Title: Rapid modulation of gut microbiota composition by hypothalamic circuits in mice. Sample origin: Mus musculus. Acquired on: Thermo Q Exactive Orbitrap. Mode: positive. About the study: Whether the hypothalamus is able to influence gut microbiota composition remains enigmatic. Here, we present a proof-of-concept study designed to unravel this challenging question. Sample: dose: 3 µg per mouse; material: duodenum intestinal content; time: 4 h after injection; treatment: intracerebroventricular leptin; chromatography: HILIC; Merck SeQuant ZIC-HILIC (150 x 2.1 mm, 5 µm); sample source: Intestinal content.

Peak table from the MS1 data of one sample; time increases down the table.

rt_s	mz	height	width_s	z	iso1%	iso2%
173	114.037	8.4e5	13	-	-	-
173	116.053	8.2e5	13	-	-	-
173	661.355	8.1e5	13	1	34	-
173	163.056	7.9e5	13	-	-	-
173	122.027	5.3e5	16	-	-	-
173	165.062	4.9e5	13	-	-	-
173	431.232	4.7e5	16	-	-	-
173	203.085	3.2e5	10	-	-	-
173	378.168	2.8e5	13	-	-	-
173	75.013	1.7e5	10	-	-	-
173	148.042	1.4e5	16	-	-	-
173	228.123	1.2e5	13	-	-	-
173	166.122	8.0e4	26	-	-	-
173	119.057	7.7e4	10	-	-	-
173	569.364	6.4e4	23	-	-	-
173	615.455	6.3e4	16	-	-	-
173	173.092	6.2e4	91	-	-	-
173	209.138	5.3e4	55	-	-	-
173	85.061	4.9e4	72	-	-	-
176	675.334	8.1e5	16	1	38	-
176	428.250	6.4e5	16	1	20	-
176	347.138	4.2e5	16	-	-	-
176	203.102	3.8e5	16	-	-	-
176	382.440	3.8e5	13	-	-	-
176	67.042	3.5e5	131	-	-	-
176	371.192	3.5e5	16	-	-	-
176	167.064	1.9e5	13	-	-	-
176	122.060	1.2e5	20	-	-	-
176	513.335	1.1e5	20	-	-	-
176	429.270	6.6e4	13	-	-	-
176	504.278	6.3e4	16	-	-	-
176	306.279	6.2e4	65	-	-	-
176	195.087	5.5e4	29	-	-	-
176	70.065	4.3e4	20	-	-	-
176	154.097	4.2e4	42	-	-	-
180	343.197	7.0e5	26	1	20	-
180	215.102	6.1e5	29	-	-	-
180	233.113	6.0e5	10	-	-	-
180	272.160	5.7e5	29	-	-	-
180	210.149	4.4e5	13	-	-	-
180	120.065	2.9e5	20	-	-	-
180	406.170	1.6e5	13	-	-	-
180	360.212	1.5e5	23	-	-	-
180	108.081	8.2e4	26	-	-	-
180	263.069	8.0e4	26	-	-	-
180	362.174	6.0e4	16	-	-	-
183	208.060	6.1e5	13	-	-	-
183	375.129	8.5e4	16	-	-	-
183	335.180	5.9e4	16	-	-	-
186	360.362	1.1e6	13	-	-	-
186	286.176	4.0e5	33	-	-	-
186	520.275	3.4e5	13	1	28	-
186	198.076	1.8e5	26	-	-	-
186	83.067	7.7e4	39	-	-	-
189	496.309	1.2e6	19	1	31	-
189	514.283	1.1e6	19	1	24	-
189	496.272	9.5e5	16	1	36	-
189	84.057	8.1e5	120	-	-	-
189	76.074	7.7e5	10	-	-	-
189	102.091	7.1e5	196	-	-	-
189	84.044	1.4e5	202	-	-	-
189	598.355	6.4e4	10	-	-	-
193	375.187	1.0e6	16	1	16	-
193	91.051	6.0e5	13	-	-	-
193	290.284	4.6e5	13	-	-	-
193	288.155	1.9e5	13	-	-	-
193	83.041	1.9e5	26	-	-	-
193	502.269	1.7e5	19	-	-	-
193	143.081	1.1e5	75	-	-	-
193	206.117	7.8e4	19	-	-	-
193	96.057	6.9e4	342	-	-	-
196	371.228	7.2e5	39	1	19	-
196	61.039	6.1e5	81	-	-	-
196	304.150	5.0e5	23	-	-	-
196	303.170	4.8e5	13	-	-	-
196	240.195	2.9e5	10	-	-	-
196	557.275	1.4e5	13	-	-	-
196	286.139	1.3e5	16	-	-	-
196	212.139	1.2e5	26	-	-	-
196	245.113	1.1e5	13	-	-	-
196	766.537	6.6e4	29	-	-	-
196	514.232	5.3e4	16	-	-	-
199	61.027	1.7e6	10	-	-	-
199	61.053	1.1e6	10	-	-	-
199	515.315	9.7e5	19	1	25	-
199	72.081	8.9e5	45	-	-	-
199	152.071	2.4e5	16	-	-	-
199	463.222	1.3e5	13	-	-	-
199	480.277	1.2e5	16	-	-	-
199	167.081	6.2e4	62	-	-	-
199	289.139	6.1e4	23	-	-	-
199	242.138	4.7e4	23	-	-	-
202	560.336	2.1e5	13	-	-	-
202	201.087	1.3e5	13	-	-	-
202	738.505	8.3e4	16	-	-	-
202	252.159	6.5e4	19	-	-	-
202	106.052	6.4e4	32	-	-	-
202	198.124	5.5e4	26	-	-	-
206	320.127	1.2e6	13	-	-	-
206	100.076	1.1e6	71	-	-	-
206	74.096	1.1e6	65	-	-	-
206	357.213	1.0e6	16	1	17	-
206	298.346	5.0e5	13	-	-	-
206	83.064	4.3e5	19	-	-	-
206	714.507	4.1e5	23	1	34	26
206	498.291	3.5e5	16	-	-	-
206	698.353	2.6e5	26	1	34	-
206	742.538	2.5e5	29	1	48	-
206	397.244	2.1e5	16	-	-	-
206	442.367	2.0e5	13	-	-	-
206	118.068	1.9e5	16	-	-	-
206	401.202	1.4e5	13	-	-	-
206	147.076	1.2e5	29	-	-	-
206	130.061	9.2e4	23	-	-	-
206	150.055	8.7e4	45	-	-	-
206	521.511	4.6e4	65	-	-	-
206	377.324	4.6e4	68	-	-	-
206	158.117	3.8e4	84	-	-	-
206	136.076	3.7e4	65	-	-	-
206	169.097	3.6e4	58	-	-	-
209	130.159	1.6e6	32	-	-	-
209	190.071	7.0e5	13	-	-	-
209	486.233	6.5e5	13	1	24	-
209	224.083	6.1e5	10	-	-	-
209	240.036	5.8e5	16	-	-	-
209	283.103	4.9e5	13	-	-	-
209	130.050	2.9e5	19	-	-	-
209	210.149	2.9e5	13	-	-	-
209	176.037	1.7e5	16	-	-	-
209	431.250	1.6e5	16	-	-	-
209	364.186	1.5e5	13	-	-	-
209	428.352	1.4e5	16	-	-	-
209	113.071	1.0e5	36	-	-	-
209	227.102	9.8e4	39	-	-	-
209	141.113	9.5e4	39	-	-	-
209	247.129	9.3e4	13	-	-	-
209	361.153	7.8e4	13	-	-	-
209	242.031	7.5e4	13	-	-	-
209	321.166	6.4e4	13	-	-	-
209	95.063	4.6e4	42	-	-	-
209	185.092	3.8e4	49	-	-	-
209	160.097	3.1e4	20	-	-	-
212	104.053	4.4e5	16	-	-	-
212	60.045	3.4e5	49	-	-	-
212	718.537	3.0e5	42	1	47	-
212	240.159	2.5e5	13	-	-	-
212	148.060	2.0e5	13	-	-	-
212	447.227	1.6e5	13	-	-	-
212	373.208	1.5e5	26	-	-	-
212	413.239	1.2e5	20	-	-	-
212	244.129	1.1e5	16	-	-	-
212	345.176	1.1e5	16	-	-	-
212	656.397	1.1e5	16	-	-	-
212	257.149	9.6e4	23	-	-	-
212	134.027	9.1e4	20	-	-	-
212	428.409	8.9e4	13	-	-	-
212	403.218	5.4e4	20	-	-	-
215	368.352	1.3e6	13	1	24	-
215	366.336	1.3e6	13	-	-	-
215	353.083	1.1e6	16	1	12	8
215	272.124	9.0e5	16	-	-	-
215	370.368	7.9e5	13	-	-	-
215	126.066	4.3e5	16	-	-	-
215	690.506	3.6e5	39	1	43	12
215	529.294	3.5e5	39	1	35	-
215	486.292	2.3e5	16	-	-	-
215	302.171	1.6e5	29	-	-	-
215	395.167	1.4e5	13	-	-	-
215	512.267	1.3e5	26	-	-	-
215	488.217	1.1e5	13	-	-	-
215	240.123	1.1e5	13	-	-	-
215	232.181	1.0e5	20	-	-	-
215	298.176	7.2e4	13	-	-	-
215	759.434	7.0e4	13	-	-	-
215	106.052	6.4e4	26	-	-	-
215	162.128	4.8e4	13	-	-	-
215	504.263	4.8e4	16	-	-	-
215	417.234	4.3e4	16	-	-	-
215	442.388	4.0e4	13	-	-	-
219	228.268	1.1e6	13	-	-	-
219	180.138	4.6e5	16	1	11	-
219	343.197	4.4e5	20	1	11	-
219	454.266	3.7e5	16	1	17	-
219	140.071	3.1e5	13	-	-	-
219	320.294	2.1e5	13	-	-	-
219	367.237	1.4e5	13	-	-	-
219	393.151	1.1e5	16	-	-	-
219	256.263	8.3e4	23	-	-	-
219	399.224	6.9e4	20	-	-	-
219	329.181	5.1e4	13	-	-	-
219	504.208	4.9e4	13	-	-	-
222	115.050	3.9e5	13	-	-	-
222	257.113	3.8e5	13	1	11	-
222	331.161	2.5e5	20	-	-	-
222	131.016	2.3e5	16	-	-	-
222	358.331	1.7e5	20	-	-	-
222	103.955	9.2e4	36	-	-	-
222	348.187	6.6e4	16	-	-	-
222	102.037	5.6e4	16	-	-	-
222	193.170	5.6e4	13	-	-	-
222	83.068	5.1e4	52	-	-	-
222	427.255	4.1e4	36	-	-	-
225	428.388	1.3e6	16	1	34	-
225	152.050	1.2e6	20	-	-	-
225	125.096	4.2e5	16	1	9	-
225	234.079	3.7e5	13	-	-	-
225	647.339	3.5e5	23	1	36	-
225	387.223	2.4e5	26	1	22	-
225	154.123	1.9e5	13	-	-	-
225	149.042	1.1e5	16	-	-	-
225	400.378	9.7e4	13	-	-	-
225	514.323	7.2e4	20	-	-	-
225	251.106	6.8e4	13	-	-	-
225	110.060	6.0e4	137	-	-	-
225	154.045	5.5e4	19	-	-	-
225	108.081	4.6e4	62	-	-	-
225	149.040	4.5e4	16	-	-	-
225	83.051	4.4e4	104	-	-	-
225	475.239	3.8e4	23	-	-	-
225	181.133	3.6e4	36	-	-	-
225	148.091	3.2e4	13	-	-	-
228	414.372	1.6e6	13	1	30	-
228	221.110	1.2e6	13	-	-	-
228	446.224	6.2e5	16	-	-	-
228	426.373	4.1e5	13	1	34	-
228	186.185	3.5e5	13	-	-	-
228	442.367	1.8e5	13	-	-	-
228	152.107	1.8e5	23	-	-	-
228	144.175	1.5e5	13	-	-	-
228	415.255	1.2e5	16	-	-	-
228	463.253	8.9e4	16	-	-	-
228	148.049	7.5e4	39	-	-	-
228	369.214	6.4e4	13	-	-	-
228	140.107	4.4e4	45	-	-	-
228	525.302	3.5e4	20	-	-	-
232	464.282	6.9e5	36	1	30	-
232	200.237	6.4e5	13	-	-	-
232	306.111	6.4e5	16	1	13	-
232	286.176	3.2e5	16	1	15	-
232	402.198	2.5e5	13	1	43	-
232	412.357	1.7e5	16	-	-	-
232	316.186	1.6e5	16	-	-	-
232	414.357	1.4e5	16	-	-	-
232	498.325	1.2e5	16	-	-	-
232	442.266	1.1e5	39	-	-	-
232	212.128	3.6e4	13	-	-	-
232	407.192	3.4e4	16	-	-	-
232	131.118	3.4e4	49	-	-	-
235	182.190	1.5e6	13	1	13	-
235	131.162	9.0e5	13	-	-	-
235	84.057	5.1e5	23	-	-	-
235	416.388	4.9e5	10	-	-	-
235	326.207	2.1e5	16	-	-	-
235	440.250	1.4e5	29	-	-	-
235	389.185	1.3e5	23	-	-	-
235	220.169	1.0e5	23	-	-	-
235	326.171	1.0e5	32	-	-	-
235	400.341	9.5e4	16	-	-	-
235	442.230	8.9e4	16	-	-	-
235	415.218	8.5e4	20	-	-	-
235	196.133	7.5e4	19	-	-	-
235	371.192	6.2e4	23	-	-	-
235	569.328	5.0e4	16	-	-	-
235	334.143	4.2e4	19	-	-	-
235	564.248	3.8e4	13	-	-	-
238	84.081	1.4e6	71	-	-	-
238	482.293	6.2e5	46	1	28	-
238	83.058	4.4e5	29	-	-	-
238	220.100	2.4e5	36	1	10	-
238	334.175	1.2e5	13	-	-	-
238	350.137	7.9e4	13	-	-	-
238	444.245	5.2e4	33	-	-	-
238	284.113	5.0e4	13	-	-	-
238	179.154	5.0e4	16	-	-	-
238	349.248	5.0e4	13	-	-	-
238	129.331	5.0e4	26	-	-	-
238	316.150	4.3e4	20	-	-	-
238	164.143	4.0e4	16	-	-	-
241	155.154	2.6e5	10	-	-	-
241	414.234	2.0e5	19	1	21	-
241	580.243	1.6e5	26	1	35	-
241	211.108	1.1e5	19	-	-	-
241	587.340	1.1e5	20	-	-	-
241	545.293	9.0e4	16	-	-	-
241	403.164	8.8e4	19	-	-	-
241	456.281	5.7e4	36	-	-	-
241	236.201	4.1e4	16	-	-	-
245	212.118	1.5e6	10	1	14	3
245	226.122	9.9e5	13	-	-	-
245	186.221	2.6e5	36	-	-	-
245	386.326	1.5e5	16	-	-	-
245	503.314	6.3e4	23	-	-	-
245	562.319	4.5e4	13	-	-	-
248	122.096	7.2e5	36	1	8	-
248	173.132	5.3e5	13	-	-	-
248	222.185	2.9e5	13	-	-	-
248	514.283	2.4e5	20	1	24	-
248	196.112	2.0e5	13	-	-	-
248	272.222	8.4e4	13	-	-	-
248	661.318	6.8e4	23	-	-	-
251	515.315	5.8e5	23	1	28	-
251	227.139	5.6e5	29	1	10	-
251	496.272	2.6e5	23	1	35	-
251	180.138	2.5e5	16	-	-	-
251	601.319	1.4e5	16	1	35	-
251	329.182	1.2e5	19	-	-	-
251	187.108	1.1e5	65	-	-	-
251	346.197	3.7e4	13	-	-	-
251	543.258	3.4e4	20	-	-	-
251	184.112	3.2e4	23	-	-	-
254	162.058	1.7e6	26	-	-	-
254	534.309	5.4e5	16	1	32	-
254	375.187	2.8e5	16	-	-	-
254	104.053	2.3e5	13	-	-	-
254	387.187	2.2e5	16	-	-	-
254	144.065	2.2e5	55	-	-	-
254	498.289	1.8e5	29	1	31	-
254	326.109	1.4e5	13	-	-	-
254	348.176	1.0e5	13	-	-	-
254	788.542	8.7e4	19	-	-	-
254	432.420	8.3e4	13	-	-	-
254	229.118	7.8e4	13	-	-	-
254	557.292	7.8e4	13	-	-	-
254	346.322	7.3e4	19	-	-	-
254	478.261	6.0e4	26	-	-	-
254	243.149	5.6e4	13	-	-	-
254	142.159	4.8e4	16	-	-	-
254	86.023	4.7e4	55	-	-	-
254	282.279	4.5e4	101	-	-	-
254	573.324	4.0e4	13	-	-	-
254	377.148	3.5e4	26	-	-	-
258	129.139	6.1e5	13	-	-	-
258	188.201	4.6e5	16	-	-	-
258	155.107	3.2e5	19	-	-	-
258	215.139	2.3e5	23	-	-	-
258	226.143	2.2e5	16	-	-	-
258	194.117	2.2e5	19	-	-	-
258	261.108	2.1e5	16	-	-	-
258	359.192	1.7e5	13	-	-	-
258	239.139	1.7e5	16	1	21	-
258	496.326	1.5e5	19	1	30	-
258	405.213	1.5e5	13	-	-	-
258	128.143	9.1e4	19	-	-	-
258	513.353	8.1e4	13	-	-	-
258	392.213	7.1e4	13	-	-	-
258	106.052	6.9e4	49	-	-	-
258	100.039	6.3e4	225	-	-	-
258	83.072	3.9e4	23	-	-	-
258	150.128	3.8e4	26	-	-	-
261	74.096	1.1e6	23	-	-	-
261	320.160	8.0e5	16	1	18	-
261	446.399	3.8e5	16	-	-	-
261	792.575	3.3e5	16	1	36	-
261	274.274	2.6e5	13	-	-	-
261	513.301	2.1e5	19	1	29	-
261	219.097	1.7e5	13	-	-	-
261	141.113	1.6e5	23	-	-	-
261	244.129	1.6e5	13	-	-	-
261	472.276	1.6e5	19	1	23	-
261	601.355	1.5e5	16	1	34	-
261	343.197	1.5e5	46	-	-	-
261	417.234	1.3e5	13	-	-	-
261	794.588	1.3e5	23	-	-	-
261	240.195	1.1e5	16	-	-	-
261	316.230	1.1e5	13	-	-	-
261	162.128	1.0e5	16	-	-	-
261	194.154	9.9e4	13	-	-	-
261	208.169	9.7e4	19	-	-	-
261	342.181	9.5e4	16	-	-	-
261	161.111	9.1e4	13	-	-	-
261	581.365	7.4e4	19	-	-	-
261	342.300	7.4e4	49	-	-	-
261	526.286	5.7e4	19	-	-	-
261	81.048	5.4e4	23	-	-	-
261	172.206	5.4e4	32	-	-	-
261	790.559	5.3e4	13	-	-	-
261	122.060	5.2e4	16	-	-	-
261	124.087	4.6e4	62	-	-	-
261	105.953	4.3e4	19	-	-	-
261	116.107	4.2e4	59	-	-	-
261	180.102	4.1e4	26	-	-	-
261	142.123	3.6e4	68	-	-	-
261	114.055	3.6e4	59	-	-	-
264	138.042	8.4e5	10	-	-	-
264	766.559	8.1e5	29	1	45	-
264	72.081	7.2e5	32	-	-	-
264	444.383	7.2e5	23	1	30	-
264	269.101	6.5e5	16	-	-	-
264	166.072	5.9e5	13	-	-	-
264	373.208	4.7e5	19	1	19	-
264	764.543	4.4e5	16	1	38	-
264	60.081	3.1e5	114	-	-	-
264	121.040	2.7e5	13	-	-	-
264	83.040	2.5e5	16	-	-	-
264	357.213	2.2e5	29	1	16	-
264	312.130	1.9e5	16	-	-	-
264	442.367	1.9e5	26	-	-	-
264	414.336	1.9e5	19	-	-	-
264	131.090	1.5e5	137	-	-	-
264	79.990	1.5e5	78	-	-	-
